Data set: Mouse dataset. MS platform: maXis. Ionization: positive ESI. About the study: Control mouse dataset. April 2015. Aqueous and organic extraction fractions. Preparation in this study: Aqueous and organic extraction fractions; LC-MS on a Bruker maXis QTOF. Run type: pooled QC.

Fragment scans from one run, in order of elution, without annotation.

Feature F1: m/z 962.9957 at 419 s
# above 50% of base peak
423.3605; 441.3703; 507.1370
# 15-50%
109.1019; 129.0533; 136.0761; 147.0672; 147.1140; 159.0914; 491.2380; 491.7375; 500.2373; 501.2335; 541.0999; 735.4083; 835.4183; 853.4293; 889.9766

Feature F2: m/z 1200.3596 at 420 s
# above 50% of base peak
244.0935; 357.1359
# 15-50%
120.0807; 129.1003; 199.1018; 215.1374; 226.0844; 227.1036; 229.0814; 229.1185; 241.0851; 246.1068; 319.1994; 357.1724; 358.1422; 470.2261; 570.2528; 571.2701

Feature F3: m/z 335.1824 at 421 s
# above 50% of base peak
180.1007
# 15-50%
138.0909; 151.0052; 181.1023; 204.0286; 206.0512; 222.0424; 240.0546; 329.1202; 335.1830
# 4-15%
124.0731; 129.0705; 187.1581; 205.9706; 224.0499; 238.1331; 245.1586; 286.1234

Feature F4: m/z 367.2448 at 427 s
# above 50% of base peak
367.2433
# 15-50%
151.1056; 365.2626
# 4-15%
96.0521; 118.9084; 147.0816; 162.0644; 165.0909; 171.0300; 182.9995; 195.0318; 210.0610; 224.1289; 247.1011; 249.1011; 291.1743; 292.1907; 365.2285

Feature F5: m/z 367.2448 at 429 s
# above 50% of base peak
367.2441
# 4-15%
105.0759; 107.0840; 143.9507; 147.0823; 184.9620; 193.1048; 197.1330; 241.1339; 245.2212; 269.0807; 274.0955; 279.2098; 321.9833; 337.1986; 340.0024; 350.2361; 365.2160

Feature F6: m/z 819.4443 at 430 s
# above 50% of base peak
819.4501
# 15-50%
120.0779; 129.1024; 361.0768
# 4-15%
110.0724; 129.0581; 136.0797; 167.0808; 172.1065; 212.0978; 215.1362; 265.1190; 389.7401; 457.2859; 552.2789; 643.3879; 683.3104; 683.3809

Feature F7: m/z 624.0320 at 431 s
# above 50% of base peak
622.0279
# 4-15%
477.9889; 540.0048; 558.0165

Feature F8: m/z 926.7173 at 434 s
# above 50% of base peak
926.7159
# 4-15%
120.0785; 129.1022; 284.1600; 448.3408
# below 4%
197.1338; 211.1418; 228.1722; 525.2980; 538.2260; 568.6656; 616.1798; 643.3342; 644.0107; 898.8295; 908.7191; 922.9454; 924.6974

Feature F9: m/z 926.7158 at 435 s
# above 50% of base peak
926.7163
# 4-15%
129.1003
# below 4%
110.0716; 173.1268; 191.1104; 201.1258; 215.1317; 217.1116; 218.1169; 230.1062; 279.1432; 328.1157; 413.2518; 436.2123; 452.2282; 514.2991; 850.3764; 908.7015

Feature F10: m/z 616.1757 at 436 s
# above 50% of base peak
616.1733
# 15-50%
557.1604; 558.1584
# 4-15%
167.0888; 179.0454; 184.9213; 299.1376; 396.0597; 401.4367; 418.8232; 445.1571; 461.2181; 499.1425; 522.4189; 556.1561; 560.1877; 565.2723; 614.1765

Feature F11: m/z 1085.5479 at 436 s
# above 50% of base peak
423.3615
# 15-50%
129.0990; 145.0495; 217.1961; 405.3432; 406.3546; 424.3630; 550.3988; 567.3996; 568.4095; 599.3868; 622.0308
# 4-15%
127.0395; 175.1446; 189.1619; 190.0691; 217.1559; 281.2241

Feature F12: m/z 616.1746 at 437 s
# above 50% of base peak
616.1758
# 15-50%
557.1630; 558.1661
# 4-15%
147.1103; 259.2138; 300.1469; 397.6578; 402.2110; 423.3404; 431.2597; 461.5135; 498.1394; 527.2980; 573.2216; 573.2788; 591.3087; 609.3485; 614.1780

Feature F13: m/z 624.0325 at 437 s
# above 50% of base peak
622.0287
# 4-15%
477.9875; 540.0060; 558.0159

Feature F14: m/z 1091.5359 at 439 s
# above 50% of base peak
1091.5352
# 4-15%
120.0823; 127.0371; 129.1002; 145.0480; 147.0648; 173.1313; 217.1326; 423.3617; 429.2653; 491.7401; 507.1341; 651.2448; 702.4305; 717.4115; 772.4271; 963.4714; 1089.0602

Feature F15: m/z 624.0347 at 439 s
# above 50% of base peak
622.0288
# 4-15%
477.9892; 540.0060; 558.0151
# below 4%
393.9701; 475.9944

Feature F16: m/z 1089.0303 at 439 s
# above 50% of base peak
145.0513; 423.3608; 507.1323
# 15-50%
120.0783; 127.0349; 129.0563; 159.0869; 189.1648; 228.1332; 406.3618; 445.1300; 483.2635; 554.2952; 566.2764; 616.2307; 724.3072; 963.4663; 964.4664

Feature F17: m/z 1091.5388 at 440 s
# above 50% of base peak
1091.5414
# 15-50%
507.1293
# 4-15%
120.0762; 127.0365; 129.0564; 129.1023; 145.0484; 212.1480; 219.1095; 235.1068; 332.1989; 333.2033; 423.3626; 482.2303; 508.1306; 575.2052; 963.4576; 964.4576

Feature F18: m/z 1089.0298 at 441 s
# above 50% of base peak
120.0789; 423.3592; 507.1321
# 15-50%
101.0204; 127.0408; 129.1001; 145.0500; 183.1523; 217.1985; 219.1110; 272.1287; 332.1916; 429.2728; 486.2001; 616.1770; 871.9601; 941.3441; 1016.4883

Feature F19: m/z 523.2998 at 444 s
# above 50% of base peak
523.2992
# 15-50%
483.3434
# 4-15%
105.0670; 107.0860; 132.1002; 171.1170; 199.1586; 201.1662; 265.1904; 331.0964; 391.3174; 393.1147; 413.2316; 417.2293; 485.2901; 505.2843; 506.3012; 507.2785

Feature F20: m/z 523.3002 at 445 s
# above 50% of base peak
523.3007
# 15-50%
159.1172; 161.1308; 201.1703; 219.0186; 249.1797; 315.0255; 319.0421; 375.0571; 404.0291; 417.2391; 424.6927; 424.8855; 432.2480; 435.2375; 467.2798; 481.3256; 501.7174

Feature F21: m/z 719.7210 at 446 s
# above 50% of base peak
159.0915; 470.3086
# 15-50%
133.0614; 136.0724; 160.0951; 173.1281; 187.1450; 211.1441; 215.1185; 229.1195; 244.0912; 257.1661; 288.1335; 300.1546; 415.2543; 429.2374; 583.3994; 631.3109

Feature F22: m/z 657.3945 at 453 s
# above 50% of base peak
481.3632; 657.3900
# 4-15%
136.0708; 199.0175; 351.1866; 421.2135; 461.2439; 482.3628; 496.2268; 499.3795; 530.4604; 533.7842; 542.0790; 557.1409; 594.6650; 615.1820; 616.1761; 655.3367

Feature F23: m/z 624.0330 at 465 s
# above 50% of base peak
622.0289
# 4-15%
393.9712; 477.9897; 540.0052; 558.0154
# below 4%
455.9862

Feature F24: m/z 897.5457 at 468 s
# above 50% of base peak
437.1926
# 15-50%
438.1947
# 4-15%
120.0805; 129.1029; 136.0792; 159.0892; 169.1326; 201.1226; 225.0952; 251.0839; 439.1957; 444.2329; 575.9741
# below 4%
214.1712; 341.1338; 725.1187; 776.4256; 856.9769

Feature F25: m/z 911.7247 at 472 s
# above 50% of base peak
911.7244
# 15-50%
120.0799; 129.1016; 136.0755; 167.0846; 199.1866; 211.1382; 241.1029; 284.1432; 317.1539; 358.1842; 437.1990; 470.2677; 604.8121; 622.4712; 720.3565; 743.7526; 830.4374

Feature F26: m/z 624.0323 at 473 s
# above 50% of base peak
622.0294
# 4-15%
477.9891; 540.0046; 558.0154
# below 4%
415.9720; 475.9905

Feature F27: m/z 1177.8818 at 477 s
# above 50% of base peak
357.2787
# 15-50%
358.2815; 375.2887
# 4-15%
339.2669; 376.2913; 785.5910; 786.5927
# below 4%
359.2845

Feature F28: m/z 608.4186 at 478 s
# above 50% of base peak
357.2786
# 15-50%
358.2818; 431.2464; 449.2565
# 4-15%
195.1376; 201.1617; 215.1770; 221.1516; 247.1695; 261.1820; 275.2037; 339.2709; 412.2681; 413.2331; 429.2304; 432.2528; 450.2600; 467.2654

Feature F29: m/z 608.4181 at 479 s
# above 50% of base peak
357.2780; 449.2569
# 15-50%
358.2814; 413.2375; 431.2467; 467.2649
# 4-15%
201.1634; 247.1693; 275.1970; 339.2656; 359.2833; 411.2618; 412.2693; 414.2378; 429.2297; 432.2495; 447.2420; 450.2598

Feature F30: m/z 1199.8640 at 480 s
# above 50% of base peak
415.2819
# 15-50%
416.2846; 807.5721
# 4-15%
433.2911; 808.5762
# below 4%
417.2877; 434.2956; 809.5756
